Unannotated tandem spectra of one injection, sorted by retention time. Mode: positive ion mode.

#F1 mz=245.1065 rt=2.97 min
- 115.0552 (291)
- 125.0965 (58)
- 142.0654 (55)
- 170.0603 (999)
- 171.0638 (175)
- 171.1006 (64)
- 211.1323 (44)
- 227.1261 (69)

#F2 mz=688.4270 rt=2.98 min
- 99.0447 (77)
- 133.0865 (101)
- 137.0608 (65)
- 155.0711 (107)
- 187.1081 (82)
- 201.1212 (55)
- 215.1022 (67)
- 239.1523 (72)
- 242.1534 (64)
- 260.1612 (106)
- 349.1957 (76)
- 557.2967 (64)
- 675.3810 (999)
- 676.3937 (180)

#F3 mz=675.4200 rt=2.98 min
- 99.0430 (755)
- 110.0701 (439)
- 133.0868 (999)
- 161.1185 (512)
- 177.1093 (536)
- 221.1348 (561)
- 263.1438 (402)
- 287.1558 (390)
- 305.1578 (816)
- 349.1814 (646)
- 437.2391 (426)
- 481.2602 (353)
- 587.3317 (451)
- 631.3438 (378)

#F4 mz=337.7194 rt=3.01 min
- 133.0856 (219)
- 166.0919 (88)
- 177.1123 (135)
- 188.1038 (161)
- 210.1165 (152)
- 232.1296 (111)
- 254.1420 (94)
- 276.1520 (102)
- 318.1946 (338)
- 318.7008 (161)
- 326.7103 (80)
- 329.1858 (999)
- 329.6903 (330)
- 330.1896 (92)

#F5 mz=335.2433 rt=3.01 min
- 133.0866 (271)
- 177.1093 (106)
- 188.1030 (100)
- 210.1175 (139)
- 232.1274 (75)
- 243.1537 (90)
- 251.0850 (77)
- 296.6910 (78)
- 307.1693 (114)
- 318.1952 (772)
- 318.6968 (278)
- 326.7115 (242)
- 329.1862 (999)
- 329.6880 (132)

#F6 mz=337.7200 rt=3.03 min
- 133.0850 (276)
- 144.0751 (86)
- 166.0919 (102)
- 177.1094 (112)
- 188.1011 (195)
- 232.1280 (155)
- 254.1439 (126)
- 276.1559 (121)
- 318.1956 (457)
- 318.6967 (109)
- 326.7081 (100)
- 329.1869 (999)
- 329.6877 (373)
- 330.1904 (129)

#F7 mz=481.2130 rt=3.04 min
- 137.0597 (999)
- 138.0624 (115)
- 153.0694 (162)
- 194.0739 (141)
- 222.0696 (170)
- 223.0703 (147)
- 237.0883 (144)
- 239.0714 (126)
- 265.0880 (235)
- 285.1156 (241)
- 297.1109 (359)
- 327.1163 (123)
- 421.1638 (220)
- 433.1626 (153)

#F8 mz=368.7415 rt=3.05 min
- 133.0859 (164)
- 177.1128 (109)
- 209.1537 (228)
- 218.1262 (119)
- 230.1145 (124)
- 236.1393 (223)
- 241.1376 (136)
- 263.1491 (168)
- 274.1406 (105)
- 285.1633 (113)
- 307.1749 (166)
- 360.2071 (999)
- 360.7084 (436)
- 361.2098 (129)

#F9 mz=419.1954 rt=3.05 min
- 115.0539 (161)
- 145.0644 (252)
- 167.0697 (220)
- 173.0592 (275)
- 190.0630 (214)
- 205.0860 (999)
- 217.0864 (495)
- 235.0963 (533)
- 247.0922 (154)
- 265.1074 (231)
- 330.1093 (147)
- 331.1176 (207)
- 383.1488 (343)
- 401.1612 (178)

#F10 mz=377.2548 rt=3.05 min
- 133.0861 (142)
- 177.0915 (120)
- 177.1090 (138)
- 208.1042 (86)
- 274.1354 (138)
- 360.2059 (905)
- 360.7075 (299)
- 361.2093 (125)
- 368.7204 (478)
- 369.2209 (369)
- 369.7195 (104)
- 371.1977 (999)
- 371.6989 (472)
- 372.1996 (90)

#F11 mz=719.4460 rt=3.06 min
- 133.0863 (999)
- 155.0675 (791)
- 173.0800 (874)
- 254.1403 (541)
- 283.1781 (541)
- 287.1483 (624)
- 309.1883 (666)
- 437.2362 (624)
- 481.2649 (708)
- 525.3042 (729)
- 550.1782 (562)
- 587.4572 (541)
- 675.3755 (562)
- 717.2516 (999)

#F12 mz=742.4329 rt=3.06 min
- 163.1361 (999)
- 167.0706 (804)
- 219.1102 (658)
- 265.1024 (975)
- 310.1097 (658)
- 351.1241 (707)
- 419.1871 (731)
- 475.1988 (756)
- 492.1237 (683)
- 591.2820 (658)
- 722.4183 (658)
- 739.1183 (926)
- 739.4429 (902)
- 740.4521 (683)

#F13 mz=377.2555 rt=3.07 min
- 179.0690 (97)
- 233.1281 (144)
- 234.1319 (92)
- 248.1387 (85)
- 252.1264 (208)
- 306.1625 (87)
- 360.2075 (812)
- 360.7094 (290)
- 368.7199 (593)
- 369.2198 (265)
- 369.7224 (125)
- 371.1974 (999)
- 371.6995 (399)
- 375.2005 (108)

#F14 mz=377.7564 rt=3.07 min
- 125.0947 (241)
- 171.1000 (389)
- 189.1126 (479)
- 216.1004 (152)
- 248.1397 (758)
- 252.1231 (152)
- 255.1110 (145)
- 360.2059 (999)
- 360.7073 (231)
- 368.7202 (300)
- 369.2226 (124)
- 371.1959 (879)
- 371.6952 (224)
- 375.2015 (127)

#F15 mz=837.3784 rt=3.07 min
- 98.0238 (431)
- 173.0571 (655)
- 223.1160 (465)
- 230.0811 (723)
- 240.1338 (999)
- 241.1129 (448)
- 246.1509 (448)
- 268.1339 (465)
- 397.6724 (448)
- 487.3190 (586)
- 545.7659 (465)
- 710.0649 (465)
- 772.8592 (500)
- 829.9296 (551)

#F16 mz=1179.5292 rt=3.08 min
- 198.1254 (77)
- 205.0884 (104)
- 232.0746 (69)
- 251.1255 (67)
- 259.0478 (64)
- 265.1050 (139)
- 309.1033 (104)
- 323.1346 (91)
- 401.1563 (91)
- 419.1673 (107)
- 598.2491 (139)
- 603.2054 (999)
- 604.2047 (117)
- 1158.2656 (91)

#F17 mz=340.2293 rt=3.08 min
- 124.0803 (103)
- 133.0860 (999)
- 134.0885 (97)
- 155.0982 (444)
- 163.0762 (150)
- 168.1059 (70)
- 177.1119 (941)
- 190.1179 (82)
- 199.1248 (464)
- 221.1375 (454)
- 243.1510 (190)
- 265.1653 (164)
- 318.1944 (72)
- 338.1067 (81)

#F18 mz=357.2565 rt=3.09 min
- 102.0664 (116)
- 133.0865 (177)
- 163.0756 (255)
- 177.1110 (157)
- 188.1033 (233)
- 221.1384 (91)
- 232.1283 (132)
- 340.2101 (960)
- 340.7108 (494)
- 348.7228 (619)
- 349.2245 (152)
- 349.7222 (141)
- 351.2007 (999)
- 351.7013 (346)

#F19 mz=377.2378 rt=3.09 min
- 107.0869 (89)
- 125.0954 (224)
- 150.0680 (74)
- 171.1015 (999)
- 172.1048 (91)
- 185.1120 (62)
- 189.1116 (768)
- 190.1164 (135)
- 191.1223 (62)
- 248.1400 (463)
- 286.0962 (64)
- 360.2070 (74)
- 360.7070 (66)
- 375.2074 (133)

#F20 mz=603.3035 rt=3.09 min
- 159.0804 (65)
- 209.0480 (132)
- 227.0581 (520)
- 245.0688 (479)
- 263.0808 (296)
- 264.0852 (65)
- 415.1653 (999)
- 416.1681 (132)
- 417.1675 (109)
- 433.1762 (72)
- 513.5530 (67)
- 514.7641 (92)
- 600.6580 (102)
- 601.0612 (69)

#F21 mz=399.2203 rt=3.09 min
- 123.0455 (53)
- 133.0839 (58)
- 175.0912 (58)
- 186.1174 (58)
- 209.0800 (53)
- 211.0930 (999)
- 212.0972 (164)
- 231.0823 (49)
- 245.1907 (49)
- 285.0848 (55)
- 285.1534 (51)
- 309.6931 (58)
- 383.1608 (129)
- 397.2523 (69)

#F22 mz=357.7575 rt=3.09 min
- 105.0329 (137)
- 133.0869 (198)
- 163.0742 (256)
- 177.1073 (101)
- 188.1041 (178)
- 232.1297 (103)
- 340.2082 (999)
- 340.7135 (291)
- 348.7215 (586)
- 349.2239 (188)
- 349.7236 (113)
- 351.2003 (905)
- 351.7020 (251)
- 352.1972 (110)

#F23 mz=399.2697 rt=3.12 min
- 133.0841 (141)
- 177.1104 (49)
- 230.1163 (45)
- 274.1402 (68)
- 349.1806 (66)
- 382.2202 (402)
- 382.7201 (279)
- 383.2220 (76)
- 390.7330 (720)
- 391.2344 (238)
- 391.7367 (86)
- 393.2116 (999)
- 393.7126 (430)
- 394.2152 (51)

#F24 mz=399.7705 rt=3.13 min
- 177.1119 (71)
- 252.1259 (62)
- 293.6804 (65)
- 296.1516 (85)
- 347.1683 (115)
- 382.2198 (593)
- 382.7206 (345)
- 383.2212 (64)
- 390.7316 (709)
- 391.2333 (232)
- 391.7350 (110)
- 393.2107 (999)
- 393.7130 (479)
- 394.2155 (92)

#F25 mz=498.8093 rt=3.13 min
- 107.0498 (169)
- 217.1066 (236)
- 261.1320 (156)
- 337.1060 (257)
- 338.1144 (131)
- 479.2824 (266)
- 479.7804 (152)
- 487.7889 (464)
- 488.2993 (316)
- 490.2619 (999)
- 490.7716 (510)
- 491.2704 (126)
- 496.3076 (245)
- 497.1609 (455)

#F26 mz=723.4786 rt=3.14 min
- 131.0696 (284)
- 133.0859 (815)
- 175.0972 (366)
- 177.1114 (660)
- 178.1152 (257)
- 221.1407 (999)
- 265.1631 (385)
- 397.2463 (266)
- 441.2708 (321)
- 442.2746 (293)
- 492.1101 (257)
- 542.6028 (366)
- 547.3160 (302)
- 573.3489 (422)

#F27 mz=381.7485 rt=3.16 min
- 133.0854 (219)
- 177.1145 (134)
- 188.1033 (191)
- 210.1182 (132)
- 265.1622 (82)
- 276.1566 (104)
- 362.2222 (407)
- 362.7217 (96)
- 370.7349 (562)
- 371.2344 (213)
- 371.7454 (146)
- 373.2136 (999)
- 373.7174 (457)
- 374.2155 (148)

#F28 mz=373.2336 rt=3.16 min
- 133.0848 (327)
- 134.0878 (183)
- 166.0917 (241)
- 177.1120 (413)
- 185.1152 (100)
- 188.1045 (148)
- 221.1403 (176)
- 232.1358 (100)
- 243.1518 (103)
- 344.1219 (103)
- 362.2224 (999)
- 362.7234 (224)
- 363.7208 (241)
- 370.7355 (451)

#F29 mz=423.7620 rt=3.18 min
- 133.0859 (111)
- 274.1433 (107)
- 318.1634 (79)
- 393.2097 (74)
- 404.2354 (126)
- 404.7347 (164)
- 405.2364 (89)
- 412.7461 (416)
- 413.2478 (223)
- 413.7491 (118)
- 415.2252 (999)
- 415.7253 (592)
- 416.2276 (206)
- 421.2585 (121)

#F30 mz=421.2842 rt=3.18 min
- 133.0845 (171)
- 155.0727 (67)
- 177.1118 (141)
- 274.1432 (72)
- 296.1525 (76)
- 349.1874 (74)
- 391.1898 (68)
- 404.2311 (644)
- 404.7336 (215)
- 412.7458 (999)
- 413.2448 (251)
- 413.7472 (129)
- 415.2242 (826)
- 415.7269 (362)

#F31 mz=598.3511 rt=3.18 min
- 136.0734 (999)
- 159.0945 (428)
- 171.1511 (485)
- 177.0547 (343)
- 199.1427 (628)
- 368.1153 (385)
- 385.1791 (542)
- 404.2193 (442)
- 412.1930 (400)
- 415.2118 (428)
- 417.7234 (371)
- 438.3286 (357)
- 545.5756 (357)
- 593.9417 (385)

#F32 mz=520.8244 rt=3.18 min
- 99.0467 (153)
- 133.0850 (136)
- 337.0999 (285)
- 349.1832 (143)
- 501.2941 (224)
- 501.7883 (275)
- 507.4887 (139)
- 509.8024 (269)
- 510.3068 (228)
- 511.3247 (187)
- 512.2813 (999)
- 512.7841 (302)
- 513.2861 (269)
- 518.3581 (177)

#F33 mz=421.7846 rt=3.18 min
- 133.0863 (158)
- 274.1389 (98)
- 347.1664 (100)
- 349.1844 (76)
- 391.1889 (73)
- 404.2314 (278)
- 404.7306 (206)
- 405.2306 (100)
- 412.7461 (999)
- 413.2462 (357)
- 413.7474 (120)
- 415.2242 (936)
- 415.7248 (489)
- 416.2260 (218)

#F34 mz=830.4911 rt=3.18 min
- 129.0992 (999)
- 193.1285 (691)
- 217.0989 (589)
- 257.1347 (615)
- 282.1719 (589)
- 288.1310 (615)
- 290.1052 (589)
- 335.1017 (640)
- 336.1652 (615)
- 489.1525 (922)
- 636.7935 (615)
- 726.0368 (769)
- 765.9011 (666)
- 827.3062 (666)

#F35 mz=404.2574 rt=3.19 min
- 133.0869 (195)
- 177.1137 (188)
- 219.1227 (176)
- 241.1343 (258)
- 263.1491 (129)
- 265.1625 (123)
- 285.1614 (133)
- 382.2185 (108)
- 392.7539 (114)
- 393.2136 (197)
- 393.7472 (159)
- 395.2271 (999)
- 395.7261 (339)
- 402.2660 (131)

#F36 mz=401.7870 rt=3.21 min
- 133.0853 (135)
- 177.1102 (117)
- 188.1029 (132)
- 210.1195 (161)
- 254.1448 (100)
- 384.2360 (495)
- 384.7375 (83)
- 385.2402 (122)
- 392.7483 (884)
- 393.2493 (280)
- 393.7488 (259)
- 395.2254 (999)
- 395.7303 (470)
- 396.2326 (106)

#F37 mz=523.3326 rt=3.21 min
- 111.0432 (376)
- 133.0851 (999)
- 177.1110 (623)
- 232.1264 (611)
- 331.1792 (435)
- 349.1786 (388)
- 426.7497 (482)
- 448.2534 (411)
- 448.7495 (435)
- 512.2787 (811)
- 512.7854 (776)
- 520.7935 (870)
- 521.3035 (459)
- 521.7839 (353)

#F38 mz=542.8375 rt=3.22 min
- 111.0453 (200)
- 139.0732 (136)
- 523.3053 (272)
- 523.8067 (162)
- 524.3072 (159)
- 531.8167 (329)
- 532.3210 (331)
- 532.8201 (193)
- 534.2968 (999)
- 534.7977 (704)
- 535.2935 (149)
- 540.3329 (270)
- 540.8349 (424)
- 541.3334 (134)

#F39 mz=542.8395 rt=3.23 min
- 133.0855 (95)
- 177.1146 (127)
- 181.0496 (105)
- 305.1559 (130)
- 393.2078 (120)
- 523.8089 (115)
- 531.8198 (560)
- 532.3146 (202)
- 532.8179 (204)
- 534.2964 (999)
- 534.7980 (540)
- 535.2962 (137)
- 540.3368 (299)
- 540.8295 (271)

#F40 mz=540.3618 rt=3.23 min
- 133.0853 (251)
- 137.0568 (97)
- 305.1591 (157)
- 343.0986 (100)
- 349.1883 (127)
- 437.2280 (136)
- 523.3077 (312)
- 523.8041 (127)
- 531.8167 (820)
- 532.3166 (466)
- 532.8224 (312)
- 534.2981 (999)
- 534.7934 (315)
- 535.2949 (148)

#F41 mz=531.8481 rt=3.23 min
- 127.0764 (247)
- 133.0844 (400)
- 213.0868 (228)
- 244.1208 (228)
- 291.7057 (266)
- 305.1665 (314)
- 403.1267 (228)
- 437.2301 (228)
- 437.7294 (390)
- 508.8378 (238)
- 520.3245 (247)
- 523.3034 (999)
- 523.8031 (362)
- 524.3085 (247)

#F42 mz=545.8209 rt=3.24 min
- 133.0845 (293)
- 181.0478 (375)
- 199.0921 (250)
- 337.1075 (243)
- 349.1891 (318)
- 365.1364 (218)
- 426.7513 (194)
- 437.2412 (212)
- 534.2974 (980)
- 534.7985 (999)
- 535.2983 (275)
- 542.8079 (974)
- 543.3093 (331)
- 543.8116 (287)

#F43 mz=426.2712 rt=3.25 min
- 133.0842 (204)
- 218.0988 (164)
- 263.1460 (230)
- 285.1607 (150)
- 307.1739 (167)
- 406.2494 (214)
- 407.2541 (157)
- 414.7617 (261)
- 415.2242 (160)
- 415.7663 (157)
- 417.2399 (999)
- 417.7404 (314)
- 418.2510 (137)
- 424.3156 (180)

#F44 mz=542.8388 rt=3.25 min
- 181.0496 (999)
- 182.0518 (126)
- 185.0782 (171)
- 199.0591 (176)
- 325.0901 (186)
- 337.1026 (117)
- 343.1018 (359)
- 527.1763 (226)
- 528.1771 (142)
- 531.8139 (171)
- 532.3190 (114)
- 534.2949 (250)
- 534.8013 (189)
- 540.3353 (121)

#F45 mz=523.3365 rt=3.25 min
- 153.0529 (157)
- 155.0686 (46)
- 181.0494 (999)
- 184.0713 (56)
- 185.0806 (247)
- 199.0589 (158)
- 275.0883 (44)
- 294.1690 (45)
- 325.0919 (112)
- 343.1028 (363)

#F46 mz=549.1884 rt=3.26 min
- 120.0801 (250)
- 133.0839 (478)
- 177.1072 (193)
- 181.0507 (235)
- 224.1802 (207)
- 233.0793 (228)
- 241.0026 (193)
- 250.1383 (193)
- 261.1590 (221)
- 272.1595 (186)
- 337.1020 (999)
- 338.1090 (278)
- 345.1048 (235)
- 546.2866 (278)

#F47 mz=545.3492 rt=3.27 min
- 133.0848 (271)
- 155.0724 (80)
- 181.0486 (999)
- 182.0507 (136)
- 185.0816 (287)
- 199.0592 (230)
- 287.1488 (78)
- 325.0891 (120)
- 337.1044 (501)
- 338.1049 (128)
- 339.1169 (86)
- 343.1006 (517)
- 344.1045 (155)
- 527.1732 (259)

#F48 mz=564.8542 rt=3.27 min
- 133.0845 (147)
- 199.0650 (91)
- 261.1324 (97)
- 481.2620 (89)
- 545.3160 (169)
- 545.8185 (145)
- 553.8290 (348)
- 554.3314 (350)
- 554.8401 (95)
- 556.3079 (999)
- 556.8115 (316)
- 557.3084 (173)
- 562.3458 (353)
- 562.8473 (300)

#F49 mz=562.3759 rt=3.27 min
- 111.0431 (155)
- 133.0855 (325)
- 393.2061 (194)
- 437.2330 (242)
- 481.2702 (182)
- 482.2676 (222)
- 545.3202 (186)
- 545.8148 (258)
- 553.8311 (999)
- 554.3290 (484)
- 556.3091 (947)
- 556.8121 (725)
- 557.3016 (186)
- 557.8123 (190)

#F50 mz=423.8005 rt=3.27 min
- 133.0855 (247)
- 149.0594 (150)
- 177.1134 (117)
- 211.0995 (190)
- 262.1256 (150)
- 265.1642 (178)
- 298.1665 (150)
- 406.2505 (493)
- 414.7631 (586)
- 415.2597 (518)
- 415.7604 (263)
- 417.2407 (999)
- 417.7403 (542)
- 418.2417 (133)

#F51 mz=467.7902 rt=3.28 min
- 133.0855 (151)
- 296.1534 (122)
- 393.2061 (122)
- 437.2332 (141)
- 448.2573 (183)
- 448.7628 (181)
- 456.7738 (678)
- 457.2724 (349)
- 457.7719 (107)
- 459.2498 (999)
- 459.7520 (549)
- 460.2522 (156)
- 465.2868 (347)
- 465.7881 (227)

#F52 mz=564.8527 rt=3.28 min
- 133.0851 (386)
- 239.1483 (211)
- 261.1251 (249)
- 393.2136 (291)
- 545.3207 (280)
- 545.8165 (275)
- 553.8322 (788)
- 554.3272 (270)
- 554.8279 (412)
- 556.3106 (999)
- 556.8105 (840)
- 557.3081 (497)
- 562.3417 (840)
- 562.8472 (328)

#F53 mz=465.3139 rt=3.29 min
- 121.0263 (179)
- 133.0864 (441)
- 274.1375 (123)
- 437.2455 (129)
- 448.2587 (235)
- 448.7594 (153)
- 456.7716 (761)
- 457.2729 (250)
- 457.7758 (288)
- 458.2782 (126)
- 459.2489 (999)
- 459.7525 (438)
- 460.2540 (173)
- 463.1604 (244)

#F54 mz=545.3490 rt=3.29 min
- 133.0859 (342)
- 134.0868 (315)
- 153.0546 (214)
- 181.0501 (228)
- 185.0786 (221)
- 283.1798 (235)
- 331.1707 (282)
- 337.1052 (999)
- 338.1147 (402)
- 343.0976 (476)
- 419.2270 (235)
- 492.2987 (208)
- 501.2856 (235)
- 542.8079 (241)

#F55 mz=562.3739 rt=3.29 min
- 261.1288 (134)
- 305.1620 (148)
- 349.1870 (117)
- 393.2070 (171)
- 437.2398 (154)
- 481.2516 (134)
- 545.3217 (158)
- 546.3141 (134)
- 553.8294 (513)
- 554.3370 (161)
- 554.8304 (144)
- 556.3022 (999)
- 556.8109 (416)
- 557.3041 (271)

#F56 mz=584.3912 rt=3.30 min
- 133.0872 (178)
- 199.0966 (120)
- 305.1574 (172)
- 349.1858 (213)
- 393.2128 (245)
- 567.3306 (113)
- 567.8394 (152)
- 568.3342 (109)
- 575.8442 (999)
- 576.3452 (405)
- 576.8410 (217)
- 578.3246 (829)
- 578.8257 (657)
- 579.3283 (168)

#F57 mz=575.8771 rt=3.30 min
- 133.0852 (344)
- 177.1116 (231)
- 217.1055 (305)
- 258.1685 (203)
- 287.1476 (175)
- 305.1660 (254)
- 365.1345 (418)
- 366.1447 (175)
- 564.7954 (214)
- 567.3309 (999)
- 567.8298 (547)
- 567.8834 (248)
- 568.3358 (209)
- 574.3160 (310)

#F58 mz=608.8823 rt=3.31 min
- 113.0613 (365)
- 177.1107 (530)
- 305.1568 (478)
- 327.2001 (330)
- 349.1849 (617)
- 393.2098 (382)
- 437.2402 (365)
- 597.8599 (461)
- 598.3565 (434)
- 598.8580 (409)
- 600.3375 (582)
- 606.3704 (852)
- 606.8699 (999)
- 607.3698 (504)

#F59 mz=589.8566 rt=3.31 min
- 133.0852 (84)
- 349.1839 (109)
- 393.2091 (134)
- 481.2580 (158)
- 482.2698 (113)
- 578.3199 (426)
- 578.8228 (541)
- 579.3220 (348)
- 586.3018 (251)
- 586.8371 (905)
- 587.2112 (103)
- 587.3355 (999)
- 587.8339 (494)
- 588.3367 (214)

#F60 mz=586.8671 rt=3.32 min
- 133.0874 (274)
- 393.2120 (214)
- 437.2347 (178)
- 525.2861 (147)
- 567.3229 (172)
- 567.8351 (151)
- 575.8430 (582)
- 576.3450 (355)
- 578.3212 (999)
- 578.8210 (380)
- 579.3253 (202)
- 584.3552 (709)
- 584.8611 (437)
- 585.3595 (182)

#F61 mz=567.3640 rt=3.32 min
- 133.0860 (999)
- 134.0914 (336)
- 177.1142 (462)
- 217.1178 (437)
- 229.1549 (479)
- 327.2021 (319)
- 360.2106 (403)
- 556.3174 (361)
- 556.8140 (479)
- 564.2830 (462)
- 564.3243 (336)
- 564.7817 (311)
- 564.8179 (328)
- 565.2880 (487)

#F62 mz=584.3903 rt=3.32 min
- 133.0858 (255)
- 177.1114 (190)
- 217.1094 (173)
- 243.1195 (169)
- 261.1329 (164)
- 337.1047 (164)
- 393.2122 (242)
- 437.2347 (268)
- 481.2606 (208)
- 564.2924 (156)
- 575.8419 (999)
- 576.3428 (696)
- 578.3218 (874)
- 578.8181 (450)

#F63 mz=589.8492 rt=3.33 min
- 113.0613 (194)
- 133.0859 (318)
- 382.2087 (182)
- 393.2148 (174)
- 547.2717 (166)
- 578.3203 (383)
- 578.8239 (736)
- 579.3169 (166)
- 579.8281 (186)
- 580.3371 (201)
- 586.8331 (999)
- 587.3350 (836)
- 587.8355 (461)
- 588.3384 (174)

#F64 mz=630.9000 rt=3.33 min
- 133.0847 (477)
- 261.1313 (177)
- 393.2069 (217)
- 437.2356 (177)
- 481.2599 (177)
- 619.8699 (405)
- 620.3694 (397)
- 620.8557 (184)
- 622.3445 (999)
- 622.8506 (205)
- 623.3417 (221)
- 628.3845 (866)
- 628.8831 (722)
- 629.3860 (465)

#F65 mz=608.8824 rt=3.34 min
- 133.0867 (365)
- 305.1554 (151)
- 393.2111 (128)
- 437.2360 (134)
- 589.3475 (190)
- 597.8585 (451)
- 598.3594 (463)
- 598.8608 (235)
- 600.3333 (891)
- 600.8351 (381)
- 601.3411 (200)
- 606.3696 (999)
- 606.8717 (660)
- 607.3734 (251)

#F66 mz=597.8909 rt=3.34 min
- 127.0718 (191)
- 133.0848 (713)
- 151.0371 (297)
- 155.0676 (213)
- 195.1203 (185)
- 265.1418 (191)
- 287.1547 (208)
- 349.1765 (241)
- 437.2354 (241)
- 567.3326 (213)
- 575.8389 (359)
- 589.3438 (701)
- 589.8473 (999)
- 590.3475 (348)

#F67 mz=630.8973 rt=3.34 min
- 129.1028 (203)
- 133.0847 (272)
- 261.1278 (216)
- 305.1552 (239)
- 349.1816 (309)
- 569.3071 (207)
- 619.8638 (469)
- 620.3710 (262)
- 622.3442 (497)
- 622.8480 (483)
- 623.3467 (272)
- 628.3842 (990)
- 628.8843 (999)
- 629.3874 (327)

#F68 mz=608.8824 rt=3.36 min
- 111.0442 (100)
- 133.0848 (333)
- 177.1121 (100)
- 437.2360 (122)
- 589.3429 (225)
- 597.8560 (571)
- 598.3593 (307)
- 598.8603 (143)
- 600.3345 (999)
- 600.8339 (257)
- 601.3356 (164)
- 606.3702 (835)
- 606.8744 (649)
- 607.3727 (286)

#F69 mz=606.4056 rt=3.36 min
- 133.0853 (490)
- 261.1287 (129)
- 348.1757 (139)
- 349.1817 (197)
- 375.1992 (132)
- 393.2052 (164)
- 437.2347 (248)
- 481.2625 (245)
- 597.8520 (999)
- 598.3535 (596)
- 598.8601 (158)
- 600.3333 (847)
- 600.8373 (461)
- 601.3392 (164)

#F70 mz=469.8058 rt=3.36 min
- 133.0853 (562)
- 177.1114 (175)
- 195.1200 (184)
- 221.1394 (175)
- 350.1818 (170)
- 450.2696 (249)
- 450.7665 (304)
- 458.7864 (838)
- 459.2878 (658)
- 461.2671 (999)
- 461.7677 (755)
- 462.2631 (341)
- 467.2544 (304)
- 467.3022 (474)

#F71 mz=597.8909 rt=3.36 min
- 133.0861 (645)
- 227.1310 (234)
- 261.1375 (282)
- 282.1404 (218)
- 289.1609 (226)
- 313.0942 (274)
- 345.1311 (242)
- 511.2530 (242)
- 579.1402 (242)
- 589.3477 (999)
- 589.8428 (733)
- 591.6419 (363)
- 593.3647 (242)
- 596.3287 (580)

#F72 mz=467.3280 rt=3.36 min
- 105.0383 (97)
- 177.1130 (135)
- 221.1321 (138)
- 232.1290 (97)
- 317.2043 (93)
- 317.6984 (97)
- 458.7874 (999)
- 459.2508 (162)
- 459.2911 (277)
- 459.7958 (114)
- 461.2662 (805)
- 461.3342 (97)
- 461.7653 (328)
- 465.2372 (145)

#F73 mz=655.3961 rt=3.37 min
- 133.0838 (86)
- 185.1636 (90)
- 213.1578 (154)
- 349.1802 (88)
- 393.2079 (126)
- 437.2320 (98)
- 481.2651 (124)
- 644.3583 (165)
- 644.8580 (206)
- 645.3629 (116)
- 652.3428 (323)
- 652.8714 (692)
- 653.3756 (999)
- 653.8776 (330)

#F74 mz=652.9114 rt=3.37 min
- 133.0872 (151)
- 185.1677 (134)
- 213.1610 (354)
- 349.1826 (274)
- 437.2366 (343)
- 525.2930 (165)
- 641.8822 (435)
- 642.3847 (301)
- 644.3558 (251)
- 644.8599 (276)
- 645.3717 (198)
- 650.3961 (999)
- 650.8964 (689)
- 651.3985 (240)

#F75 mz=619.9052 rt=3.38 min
- 95.0526 (367)
- 133.0843 (905)
- 134.0925 (312)
- 141.1011 (351)
- 175.0983 (312)
- 177.1109 (679)
- 239.1487 (554)
- 419.2239 (406)
- 437.2362 (468)
- 481.2632 (468)
- 522.8075 (304)
- 567.3256 (304)
- 611.3552 (999)
- 611.8580 (937)

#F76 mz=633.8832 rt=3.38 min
- 133.0846 (147)
- 177.1116 (105)
- 261.1317 (110)
- 394.2058 (130)
- 437.2381 (133)
- 481.2592 (132)
- 622.3467 (481)
- 622.8464 (422)
- 623.3494 (121)
- 630.3320 (191)
- 630.8592 (999)
- 631.3608 (907)
- 631.8623 (687)
- 632.3653 (114)

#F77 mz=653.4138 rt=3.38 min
- 133.0857 (568)
- 213.1608 (230)
- 337.1022 (214)
- 345.2203 (210)
- 349.1845 (321)
- 375.1972 (284)
- 437.2302 (234)
- 481.2617 (267)
- 633.3743 (210)
- 641.8825 (214)
- 644.3571 (403)
- 650.3959 (999)
- 650.8938 (263)
- 651.3926 (296)

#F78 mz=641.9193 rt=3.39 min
- 133.0853 (879)
- 233.1053 (637)
- 235.0947 (517)
- 283.0965 (465)
- 582.4940 (568)
- 608.8159 (465)
- 633.3647 (603)
- 637.6559 (482)
- 638.3178 (465)
- 638.8326 (999)
- 639.3145 (637)
- 639.3505 (999)
- 639.8408 (999)
- 640.3290 (517)

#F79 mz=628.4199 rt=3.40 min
- 111.0435 (188)
- 133.0858 (543)
- 243.1271 (171)
- 305.1561 (202)
- 393.2119 (197)
- 437.2348 (241)
- 481.2630 (184)
- 611.3522 (307)
- 619.8707 (999)
- 620.3726 (705)
- 620.8742 (302)
- 621.3785 (359)
- 622.3496 (881)
- 622.8487 (556)

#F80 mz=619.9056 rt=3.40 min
- 177.1157 (375)
- 254.1147 (361)
- 262.1489 (347)
- 284.1656 (403)
- 287.1489 (430)
- 305.1534 (514)
- 349.1864 (444)
- 437.2290 (999)
- 481.2645 (527)
- 611.3552 (764)
- 611.8594 (583)
- 618.0834 (625)
- 618.1674 (361)
- 618.3436 (430)

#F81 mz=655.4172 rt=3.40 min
- 133.0842 (127)
- 177.1115 (68)
- 237.1346 (107)
- 393.2070 (75)
- 437.2351 (117)
- 529.3489 (79)
- 641.0833 (72)
- 644.3583 (334)
- 644.8603 (138)
- 645.3625 (136)
- 652.3478 (277)
- 652.8705 (999)
- 653.3755 (796)
- 653.8752 (353)

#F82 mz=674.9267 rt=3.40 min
- 133.0861 (221)
- 349.1856 (115)
- 393.2067 (133)
- 437.2327 (127)
- 481.2649 (167)
- 525.2971 (138)
- 663.8947 (411)
- 664.3943 (198)
- 664.9132 (94)
- 666.3748 (275)
- 666.8753 (102)
- 672.4105 (999)
- 672.9106 (690)
- 673.4107 (403)

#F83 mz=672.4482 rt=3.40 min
- 99.0420 (233)
- 133.0866 (602)
- 261.1311 (239)
- 305.1594 (500)
- 310.1584 (246)
- 331.1706 (260)
- 393.2124 (308)
- 437.2410 (260)
- 481.2595 (369)
- 526.3110 (274)
- 663.8972 (869)
- 664.3920 (999)
- 666.3688 (397)
- 666.8795 (239)

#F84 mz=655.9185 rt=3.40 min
- 133.0850 (184)
- 345.2234 (82)
- 349.1811 (136)
- 437.2361 (94)
- 644.3629 (236)
- 644.8658 (206)
- 645.3643 (122)
- 645.8728 (78)
- 652.3448 (204)
- 652.8721 (999)
- 653.2099 (78)
- 653.3755 (904)
- 653.8762 (361)
- 654.3756 (255)

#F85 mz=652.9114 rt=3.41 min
- 133.0850 (284)
- 305.1531 (122)
- 349.1815 (176)
- 393.2089 (129)
- 481.2575 (117)
- 633.3701 (105)
- 641.8802 (509)
- 642.3835 (229)
- 642.8878 (106)
- 644.3603 (564)
- 644.8646 (275)
- 650.3961 (999)
- 650.8996 (821)
- 651.4008 (199)

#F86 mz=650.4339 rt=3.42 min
- 133.0860 (883)
- 177.1119 (300)
- 199.0957 (264)
- 217.1064 (356)
- 243.1244 (336)
- 261.1321 (432)
- 393.2089 (799)
- 437.2361 (312)
- 481.2627 (296)
- 641.8829 (999)
- 642.3857 (624)
- 644.3555 (787)
- 644.8610 (547)
- 645.3625 (260)

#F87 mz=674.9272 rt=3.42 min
- 133.0842 (722)
- 177.1096 (264)
- 287.1466 (245)
- 365.1302 (245)
- 437.2336 (561)
- 445.1353 (277)
- 481.2548 (438)
- 613.3422 (290)
- 663.8895 (425)
- 664.4007 (515)
- 666.3716 (425)
- 672.4082 (999)
- 672.9101 (979)
- 673.4106 (496)

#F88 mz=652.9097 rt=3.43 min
- 133.0862 (497)
- 155.0695 (223)
- 177.1125 (302)
- 221.1373 (191)
- 265.1630 (207)
- 349.1901 (226)
- 525.2845 (185)
- 641.8804 (458)
- 642.3806 (299)
- 644.3630 (280)
- 644.8638 (267)
- 650.3959 (748)
- 650.9005 (999)
- 651.3954 (538)

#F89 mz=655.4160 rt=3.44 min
- 133.0859 (532)
- 177.1115 (190)
- 239.1505 (150)
- 349.1829 (150)
- 375.2007 (137)
- 481.2647 (169)
- 536.3250 (132)
- 644.3564 (472)
- 644.8637 (303)
- 645.3653 (192)
- 652.3430 (206)
- 652.8721 (957)
- 653.3723 (999)
- 653.8726 (408)

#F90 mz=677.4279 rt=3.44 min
- 133.0851 (74)
- 217.1050 (67)
- 305.1568 (61)
- 349.1835 (53)
- 393.2092 (46)
- 437.2368 (69)
- 666.3759 (227)
- 666.8790 (127)
- 667.3752 (54)
- 673.4171 (48)
- 674.3561 (144)
- 674.8866 (999)
- 675.3896 (973)
- 675.8911 (375)

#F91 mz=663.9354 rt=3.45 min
- 133.0845 (999)
- 173.0826 (307)
- 177.1142 (410)
- 239.1514 (358)
- 287.1482 (418)
- 305.1634 (290)
- 349.1821 (453)
- 393.2126 (324)
- 481.2661 (367)
- 482.2600 (342)
- 526.2795 (324)
- 643.8970 (376)
- 655.3834 (675)
- 656.3843 (453)

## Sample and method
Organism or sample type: Homo sapiens
Acquired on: maXis
Sample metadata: material: skin swab
Dataset: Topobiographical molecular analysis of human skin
